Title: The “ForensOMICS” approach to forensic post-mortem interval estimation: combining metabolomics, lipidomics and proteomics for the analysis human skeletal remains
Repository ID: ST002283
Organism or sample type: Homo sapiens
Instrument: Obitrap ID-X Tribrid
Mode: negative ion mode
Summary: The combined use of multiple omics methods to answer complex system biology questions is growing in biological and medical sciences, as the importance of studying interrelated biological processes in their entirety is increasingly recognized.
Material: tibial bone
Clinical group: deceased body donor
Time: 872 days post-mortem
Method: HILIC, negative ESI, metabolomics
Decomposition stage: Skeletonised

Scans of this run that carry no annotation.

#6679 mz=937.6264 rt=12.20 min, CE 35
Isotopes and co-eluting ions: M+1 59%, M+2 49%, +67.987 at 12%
101.9322=27,104.9157=28,109.8589=27,115.9138=32,186.1089=41,236.1621=47,252.0399=48,321.9909=49,390.0014=46,441.4284=55,513.2710=63,556.7155=55,632.6201=49,719.8651=54,742.5356=61,760.5248=92,876.5876=55,892.6229=999

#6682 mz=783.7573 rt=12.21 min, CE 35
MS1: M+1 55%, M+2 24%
90.9146=51,93.9842=45,115.0572=66,136.0631=73,180.0466=104,243.2757=100,255.2315=131,267.2306=135,269.2465=136,344.1721=109,692.5822=115,783.7574=999

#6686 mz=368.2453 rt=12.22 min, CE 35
76.9365=208,120.1028=204,181.0341=427,195.0620=230,224.0762=502,245.0159=219,245.8144=203,296.0966=684,312.7744=246,313.3814=219,324.0920=999,334.7213=193,365.0676=243

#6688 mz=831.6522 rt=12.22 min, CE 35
96.9158=249,98.9193=204,104.0050=213,112.9850=999,127.0887=231,144.1127=290,159.9362=345,198.7976=285,274.9068=339,290.3169=352,349.8017=376,391.8146=381,430.9205=393,645.1789=495,699.5615=671,741.6062=490,763.2806=444,815.1758=362

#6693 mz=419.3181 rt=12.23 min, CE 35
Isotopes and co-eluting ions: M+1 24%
89.0239=646,135.8582=301,148.9492=334,148.9560=413,274.2637=386,294.8833=312,357.2815=999,398.0768=293

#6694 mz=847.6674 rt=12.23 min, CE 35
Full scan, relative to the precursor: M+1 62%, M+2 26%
92.8793=77,96.9523=48,98.0012=49,99.0062=60,117.0091=63,120.1509=66,209.9558=97,391.0350=109,488.0127=99,531.5219=105,627.5179=439,629.9467=104,648.7358=104,669.5651=999,735.5286=124,801.6636=604

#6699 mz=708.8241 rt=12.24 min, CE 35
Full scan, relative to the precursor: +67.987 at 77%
92.8567=372,93.0224=360,121.1376=360,164.9271=629,165.9960=343,174.9562=999,235.9709=480,242.9433=429,368.8894=700,504.8659=495,585.0599=392,665.3558=410

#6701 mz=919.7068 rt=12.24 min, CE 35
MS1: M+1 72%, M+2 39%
609.5072=23,610.5096=37,741.6055=208,742.6075=999,874.7034=460

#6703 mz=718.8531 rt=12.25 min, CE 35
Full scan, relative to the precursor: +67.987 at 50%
106.8749=287,174.9565=999,242.9435=470,272.3383=218,310.9310=282,343.2553=223,439.1344=248,672.3640=489

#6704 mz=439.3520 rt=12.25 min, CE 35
119.8558=381,166.9237=999,208.0574=375,209.7529=321,233.8441=318,234.9114=365,242.0186=317,276.7264=321,310.7209=383

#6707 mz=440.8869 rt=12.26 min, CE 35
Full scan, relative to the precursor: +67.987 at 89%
112.1156=46,122.9701=44,146.9604=307,150.9065=42,174.9552=999,229.1121=42,230.2219=40,240.1719=48,257.8965=53,304.9126=810,339.9471=44

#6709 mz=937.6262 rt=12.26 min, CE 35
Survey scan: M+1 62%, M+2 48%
99.0437=44,121.0232=49,504.3203=85,554.6611=73,683.2910=80,868.2274=83,892.6229=999

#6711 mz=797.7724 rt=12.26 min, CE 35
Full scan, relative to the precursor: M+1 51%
97.8871=18,98.0234=17,109.0376=17,120.8904=18,125.8296=20,154.0357=20,164.0234=22,164.0607=23,165.1880=19,210.2444=21,227.2003=81,255.2314=396,257.0975=22,263.0786=24,283.2629=107,619.4036=47,722.8580=28,797.7726=999

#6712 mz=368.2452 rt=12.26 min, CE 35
89.0096=241,102.9387=248,110.9020=238,134.0502=247,224.0762=560,296.0976=433,315.0420=337,324.0916=999

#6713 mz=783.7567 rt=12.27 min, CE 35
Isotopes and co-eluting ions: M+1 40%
132.8355=133,150.9790=154,173.0803=167,191.8571=155,195.7919=139,255.2327=177,311.7816=176,315.1339=197,368.8555=190,488.7144=176,564.8004=192,635.2971=221,710.2621=180,783.7584=999

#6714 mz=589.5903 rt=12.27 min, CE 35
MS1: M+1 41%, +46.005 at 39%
112.9851=215,167.9492=79,173.0686=89,230.8237=83,239.2389=81,302.9038=86,312.2033=100,314.1694=79,450.0612=94,589.5917=999

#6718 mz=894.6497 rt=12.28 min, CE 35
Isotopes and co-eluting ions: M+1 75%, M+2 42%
93.9319=371,103.8689=397,114.8461=433,170.8781=665,260.7979=654,399.3889=832,446.8320=858,525.1585=868,594.8011=725,605.0001=696,656.8563=776,671.8876=999,674.2026=791

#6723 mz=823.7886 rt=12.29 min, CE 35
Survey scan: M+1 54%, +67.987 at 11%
109.8460=23,115.9025=28,129.9086=26,146.1687=30,154.9539=34,171.1408=31,203.9471=32,255.2313=213,281.2473=248,283.2628=71,429.1480=39,466.8087=43,648.5567=45,777.5345=123,823.7881=999

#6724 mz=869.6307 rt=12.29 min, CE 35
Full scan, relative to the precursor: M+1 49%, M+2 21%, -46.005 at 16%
93.0250=341,103.8818=493,110.9750=718,119.0481=549,158.8110=582,163.9371=581,198.2524=704,250.8457=687,358.7619=857,455.4120=795,548.5854=999,621.2247=879

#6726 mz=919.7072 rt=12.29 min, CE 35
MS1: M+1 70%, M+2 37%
185.1152=28,226.8488=23,230.2700=30,359.7919=27,534.2964=26,570.4611=29,724.0684=27,741.6038=188,742.6067=275,743.6066=999,875.7028=646

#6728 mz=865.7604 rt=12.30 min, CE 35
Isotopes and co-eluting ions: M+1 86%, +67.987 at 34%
100.8689=56,109.9343=53,110.8967=64,212.2002=98,212.7556=107,215.9286=84,227.2009=125,241.2315=90,255.2316=534,283.2629=108,598.1279=125,687.4891=174,711.4368=114,797.7726=756,819.5816=999,865.7613=416

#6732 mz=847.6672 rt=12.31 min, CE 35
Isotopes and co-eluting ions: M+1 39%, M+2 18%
94.9017=76,125.0775=120,188.1659=146,220.8420=163,280.3110=156,283.1976=170,350.1063=177,350.6844=182,627.5184=732,633.8805=200,669.5657=999,754.4167=197,801.6611=780,821.6657=189

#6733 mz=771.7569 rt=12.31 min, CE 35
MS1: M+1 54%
94.0950=20,97.8617=21,111.9583=26,117.9552=26,138.0154=30,210.8570=35,227.2000=96,255.2316=364,283.2628=362,400.7844=37,401.9187=43,538.3104=39,771.7570=999

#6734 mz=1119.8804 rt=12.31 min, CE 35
118.1242=62,129.9189=65,215.0544=83,227.9206=84,228.8418=78,370.7198=92,374.3215=83,422.9808=100,461.7069=92,941.7813=999

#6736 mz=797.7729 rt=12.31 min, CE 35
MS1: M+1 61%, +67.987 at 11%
199.1700=9,227.2005=117,237.2208=17,255.2316=415,269.2477=20,283.2629=149,597.8900=8,619.4058=15,661.2108=9,797.7730=999

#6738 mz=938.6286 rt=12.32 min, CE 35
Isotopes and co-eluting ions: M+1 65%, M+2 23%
100.0894=40,130.8436=40,153.9179=51,221.2301=58,228.1499=60,291.1224=61,307.1091=62,345.2551=61,359.9165=62,663.0388=62,876.5974=63,892.6230=999,901.3148=55

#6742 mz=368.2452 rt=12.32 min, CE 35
68.9377=240,122.9452=238,199.0449=349,224.0756=676,296.0971=773,324.0918=999

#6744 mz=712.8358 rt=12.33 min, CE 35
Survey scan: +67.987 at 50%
93.9063=191,107.0579=156,109.9733=150,158.9929=160,174.9564=736,219.7959=159,241.0868=163,269.8258=207,304.9147=999,372.9027=226,440.8904=181,456.3726=184,635.5497=191,667.6038=192

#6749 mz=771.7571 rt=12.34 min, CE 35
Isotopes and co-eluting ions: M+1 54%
99.0430=203,99.0984=177,102.0557=188,103.9474=205,141.9108=266,143.0119=234,255.2314=943,256.2359=607,309.8746=305,373.9861=398,408.7818=337,462.2827=405,463.2867=405,594.3788=376,595.3837=999,727.4800=563

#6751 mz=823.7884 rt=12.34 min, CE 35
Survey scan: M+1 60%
144.1785=14,186.7766=16,210.9201=17,224.9752=17,253.2159=52,253.9138=16,255.2314=129,267.2303=18,281.2470=461,283.2625=74,295.2629=19,316.8013=18,351.3392=20,439.7763=19,530.7927=19,598.5875=22,777.5338=51,823.7883=999

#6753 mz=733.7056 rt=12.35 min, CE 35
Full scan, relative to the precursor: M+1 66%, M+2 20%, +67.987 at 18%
148.9244=151,180.9452=137,255.2316=799,283.2628=999,339.9690=168,597.3847=202,627.5181=252,687.4318=310,687.5759=222,722.3707=218

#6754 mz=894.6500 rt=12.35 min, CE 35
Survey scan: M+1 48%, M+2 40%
102.9916=574,144.8262=597,149.1309=746,214.2218=723,224.8164=789,270.8574=999,765.8167=848

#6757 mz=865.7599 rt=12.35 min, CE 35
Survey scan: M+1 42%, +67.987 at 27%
93.9345=50,94.9888=40,122.1150=59,225.9660=81,227.2005=129,234.1788=80,248.8805=83,255.2316=243,281.2466=99,283.2624=143,283.8705=98,357.3449=91,660.7793=104,673.1497=106,797.7725=554,819.5812=999,865.7579=468

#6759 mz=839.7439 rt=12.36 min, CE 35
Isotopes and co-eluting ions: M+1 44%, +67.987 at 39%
103.0729=116,132.1437=126,146.8974=144,235.0625=168,255.2316=610,261.7713=200,283.2622=336,515.3956=226,578.1125=217,660.4056=194,701.5568=347,702.5623=270,703.5618=440,711.6308=217,771.7557=999,793.6119=441,793.7032=191,839.7442=927

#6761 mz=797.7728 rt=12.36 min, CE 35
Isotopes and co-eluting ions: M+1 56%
199.1696=12,212.8062=7,227.2004=79,237.2212=12,253.2148=9,255.2315=327,281.2471=107,283.2628=154,611.6681=7,619.4066=10,632.4248=7,638.0463=8,797.7728=999

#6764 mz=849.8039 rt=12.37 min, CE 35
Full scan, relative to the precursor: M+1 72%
98.0262=58,98.8661=61,161.9470=84,162.0523=102,193.2269=103,205.0932=128,211.0638=104,217.8690=122,255.2317=197,281.2469=307,340.4188=118,671.5248=319,713.5731=431,719.9609=156,737.0533=137,748.9723=128,803.6268=243,849.8030=999

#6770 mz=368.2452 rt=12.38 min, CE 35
106.0423=225,110.0274=200,199.0441=378,213.9025=235,224.0763=254,246.7567=210,293.3171=222,296.0966=533,324.0918=999

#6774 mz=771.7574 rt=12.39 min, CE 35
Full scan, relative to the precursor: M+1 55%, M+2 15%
173.9283=7,199.1693=35,209.1892=13,225.0936=8,227.2003=225,237.2202=14,255.2314=356,281.2477=11,283.2628=134,410.0127=10,563.5557=10,572.7620=10,771.7567=999

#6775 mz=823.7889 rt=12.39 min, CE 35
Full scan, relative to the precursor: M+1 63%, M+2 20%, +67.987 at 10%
90.0047=49,90.9110=52,92.9409=46,253.2162=115,281.2468=999,282.2500=422,283.2624=121,304.7378=93,305.0344=96,372.9357=98,387.4301=103,417.9827=114,597.9991=86,652.9660=95,778.5416=147

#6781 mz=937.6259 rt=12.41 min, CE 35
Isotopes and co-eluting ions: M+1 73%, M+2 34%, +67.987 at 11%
98.9607=43,101.1294=40,113.0365=65,139.9838=62,161.9507=74,200.0605=81,304.2114=95,364.1801=90,393.9000=81,489.2966=94,697.9314=95,760.5311=133,849.4604=93,889.1917=80,892.6227=999

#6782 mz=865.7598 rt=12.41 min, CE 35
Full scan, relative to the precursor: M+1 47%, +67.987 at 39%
103.1132=79,156.9885=121,217.1605=116,229.1559=123,255.2316=151,677.4456=167,687.4783=220,781.1428=139,797.7732=729,819.5825=999,865.7601=511

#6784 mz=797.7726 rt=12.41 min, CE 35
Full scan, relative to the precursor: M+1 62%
126.1355=9,127.9187=9,148.9184=9,173.0236=11,227.2003=54,243.1909=10,253.2159=39,255.2313=294,281.2469=252,283.2627=118,308.1803=14,485.0908=13,562.2143=14,565.7430=14,612.3691=14,619.4002=16,797.7724=999

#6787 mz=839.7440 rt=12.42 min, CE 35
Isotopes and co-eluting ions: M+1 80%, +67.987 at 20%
144.9628=176,152.9464=183,176.2145=174,185.9333=198,227.2001=202,255.2320=491,355.8800=244,443.4524=187,451.3523=211,506.8072=215,529.6407=223,646.4627=222,659.1536=268,701.5516=272,703.5596=437,771.7555=999,793.6049=255,839.7441=908

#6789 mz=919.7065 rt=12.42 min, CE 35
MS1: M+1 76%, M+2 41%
609.5090=23,610.5098=24,741.6047=205,742.6069=999,874.7027=490,874.8018=21

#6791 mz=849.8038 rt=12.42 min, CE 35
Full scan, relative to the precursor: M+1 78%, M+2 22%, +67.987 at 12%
96.9167=63,244.2672=107,253.2155=201,255.2318=146,281.2477=243,453.1629=140,492.2430=170,502.5563=132,629.5213=186,671.5278=428,709.3182=140,713.5754=200,724.1850=138,803.6265=184,849.8021=999

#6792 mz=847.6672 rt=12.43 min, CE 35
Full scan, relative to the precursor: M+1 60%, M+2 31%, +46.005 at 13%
92.0776=65,170.0144=112,198.0168=127,286.0148=147,627.5198=642,640.0685=157,669.5655=999,801.6624=564

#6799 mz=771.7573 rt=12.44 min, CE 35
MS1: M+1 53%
129.9457=14,133.1579=15,199.1692=59,227.2002=190,255.1234=16,255.2312=335,258.1459=19,281.2464=45,283.2625=131,329.3954=19,370.1559=21,456.5153=18,473.7788=20,477.1475=20,524.4291=19,617.8358=23,671.0543=19,771.7565=999

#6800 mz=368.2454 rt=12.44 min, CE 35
82.9119=411,97.9752=405,116.8377=513,117.0306=464,199.0448=508,224.0762=945,284.9007=488,296.0968=959,324.0913=999

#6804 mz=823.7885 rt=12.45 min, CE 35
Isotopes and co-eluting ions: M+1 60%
115.8674=31,118.8823=25,128.8318=32,138.1008=33,150.1400=34,172.1918=31,250.7862=35,253.2156=85,266.7853=40,281.2469=508,347.1140=39,349.8850=39,361.3209=47,488.9050=42,526.7194=38,759.6841=45,777.5330=64,823.7880=999

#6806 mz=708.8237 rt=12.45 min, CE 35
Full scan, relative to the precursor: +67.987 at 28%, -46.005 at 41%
164.9272=772,174.9561=999,247.9653=519,307.7383=494,368.8860=558,420.4475=571,497.4745=507,544.1998=472,651.8702=574

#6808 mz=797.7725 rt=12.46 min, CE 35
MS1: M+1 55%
116.9856=17,149.8834=17,155.1306=17,161.9780=16,218.2352=19,227.2005=64,253.2157=157,255.2313=155,281.2471=251,283.2624=74,543.0117=24,601.3635=22,619.4034=46,633.8283=27,751.5027=24,797.7725=999

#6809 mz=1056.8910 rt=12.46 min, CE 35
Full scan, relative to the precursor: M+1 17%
146.1208=23,146.8410=26,158.1899=21,160.9428=22,175.2164=27,279.8392=24,330.9041=29,342.8829=29,372.3383=25,390.3706=31,441.8785=25,553.4459=38,648.0379=32,777.2186=32,814.8546=34,999.8206=55,1000.8273=30,1056.8906=999

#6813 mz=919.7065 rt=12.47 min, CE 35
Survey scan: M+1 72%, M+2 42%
610.5085=36,628.5200=24,741.6042=205,742.6066=999,874.7023=425

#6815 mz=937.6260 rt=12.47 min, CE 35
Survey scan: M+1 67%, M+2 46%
103.0543=62,185.9678=85,341.1514=99,418.0333=98,622.4064=104,893.6219=999

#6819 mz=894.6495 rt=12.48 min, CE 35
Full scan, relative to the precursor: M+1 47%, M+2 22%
111.9451=473,196.1480=633,230.8890=751,244.9731=999,723.4315=809

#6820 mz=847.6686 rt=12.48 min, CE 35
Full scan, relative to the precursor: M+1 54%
110.8641=97,113.9990=104,120.9305=154,128.8413=133,277.7161=175,367.1874=161,378.0064=170,627.5170=518,669.5658=999,801.6630=929

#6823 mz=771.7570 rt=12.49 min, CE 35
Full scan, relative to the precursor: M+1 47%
174.1073=33,199.1696=44,207.0294=43,218.9934=35,227.2006=124,238.0306=45,248.7730=38,255.2316=190,281.2465=65,283.2029=39,283.2626=106,288.2159=39,310.6707=43,371.7959=43,373.1135=45,476.6785=38,578.0663=39,771.7567=999

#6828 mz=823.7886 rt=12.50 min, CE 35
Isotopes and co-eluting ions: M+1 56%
111.0137=36,132.8230=51,247.9761=54,253.2164=103,279.2303=66,281.2472=363,301.0119=76,739.7494=75,777.5366=225,823.7882=999

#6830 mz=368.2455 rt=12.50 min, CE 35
62.9284=207,68.0390=215,92.9076=236,109.1185=220,122.9890=224,199.0440=353,224.0757=673,260.8578=270,266.9629=251,296.0965=471,324.0916=999

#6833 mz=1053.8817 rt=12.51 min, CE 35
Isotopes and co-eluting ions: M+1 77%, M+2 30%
117.0965=17,117.1018=22,402.2538=5,435.3259=6,459.3243=17,530.3002=8,531.3109=8,539.4459=6,551.4445=39,642.4637=10,699.5328=14,755.5946=12,981.7869=28,996.8096=53,997.8159=31,1038.8545=6,1053.8799=999

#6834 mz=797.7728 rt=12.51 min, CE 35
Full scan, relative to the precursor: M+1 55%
112.0091=28,113.0201=28,123.9345=30,183.0752=37,234.2249=41,250.0480=38,252.7246=42,253.2159=168,281.2468=254,283.2625=42,300.2805=42,313.2121=40,618.4371=52,797.7726=999

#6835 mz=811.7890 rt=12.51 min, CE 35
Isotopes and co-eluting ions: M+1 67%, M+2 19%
93.0632=29,93.8958=30,124.9636=45,157.1334=51,177.9813=53,181.8128=50,227.1999=46,236.9397=58,241.2149=89,255.2313=169,269.2469=281,281.2475=64,283.2628=191,294.7864=61,366.4092=55,529.2350=74,692.9050=56,811.7874=999

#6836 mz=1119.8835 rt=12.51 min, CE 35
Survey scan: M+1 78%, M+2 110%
135.0386=46,497.4435=61,684.3773=69,941.7806=999,1049.5208=70,1055.8668=70

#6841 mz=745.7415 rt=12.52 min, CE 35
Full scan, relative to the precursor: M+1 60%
84.9201=80,89.0363=66,100.9634=91,153.1528=119,170.9604=126,173.1264=121,196.2033=139,198.1682=124,211.7732=120,255.2316=411,283.2619=163,304.0749=146,511.7273=182,649.8793=159,673.6589=163,745.7414=999

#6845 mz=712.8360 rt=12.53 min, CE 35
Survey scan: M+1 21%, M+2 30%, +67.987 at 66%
111.1366=123,142.0334=115,174.9565=487,304.9147=999,372.9023=208,440.8903=268,466.3212=119,524.0239=124,555.2161=128,683.7459=157,697.8463=132

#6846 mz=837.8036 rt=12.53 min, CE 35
108.8800=44,136.1549=48,226.2403=67,255.2314=92,269.2469=152,281.2457=92,283.2635=69,356.3477=70,424.2404=71,557.5822=68,652.9804=71,699.5566=200,700.5616=135,701.5602=999,791.6091=812,837.8035=808

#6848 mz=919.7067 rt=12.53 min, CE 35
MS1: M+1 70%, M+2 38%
609.5032=21,610.5103=34,741.6046=200,742.5264=23,742.6072=999,874.7029=491

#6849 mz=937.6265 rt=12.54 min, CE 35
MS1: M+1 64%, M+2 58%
202.0109=49,215.9013=53,216.9068=49,301.3225=55,326.3867=49,520.6660=58,724.6122=58,760.5247=79,876.5887=59,892.6223=999

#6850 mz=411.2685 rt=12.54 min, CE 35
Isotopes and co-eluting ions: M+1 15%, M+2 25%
64.9358=584,78.9184=999,110.8917=659,141.8356=567,185.8705=663,244.0508=578,279.3377=571,312.7521=711,374.4225=605,403.3194=650

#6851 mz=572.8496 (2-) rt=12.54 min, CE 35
147.2936=241,147.3024=299,147.3123=619,147.3218=275,147.3304=283,164.9262=770,173.4045=999,174.9551=793,211.0303=189,232.9136=336,241.2607=158,242.9423=286,300.9001=660,316.4905=184,368.8880=414,436.8738=178,463.1321=162,526.3360=194

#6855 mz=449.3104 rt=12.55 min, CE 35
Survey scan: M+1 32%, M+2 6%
82.0460=711,83.9118=661,89.0437=648,142.9355=802,154.0471=655,178.9478=999,203.9554=675

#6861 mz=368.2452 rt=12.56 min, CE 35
99.1019=360,114.9844=340,123.1144=346,127.8327=327,187.8461=341,221.1940=339,224.0764=433,226.0196=390,268.0654=398,272.2419=325,296.0970=701,302.7697=341,324.0917=999

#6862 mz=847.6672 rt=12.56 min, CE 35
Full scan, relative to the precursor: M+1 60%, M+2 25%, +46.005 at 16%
92.8822=112,93.0086=95,103.8856=116,136.0384=139,184.8400=176,258.1454=216,313.7922=214,396.2018=217,627.5167=519,669.5671=999,731.6270=195,801.6618=868

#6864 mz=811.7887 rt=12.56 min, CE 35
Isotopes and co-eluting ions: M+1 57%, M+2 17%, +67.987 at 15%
95.9313=12,97.9787=13,203.8416=23,241.2162=50,255.2314=207,269.2471=298,281.2473=35,283.2625=150,466.1860=29,613.2084=30,642.8491=28,811.7884=999
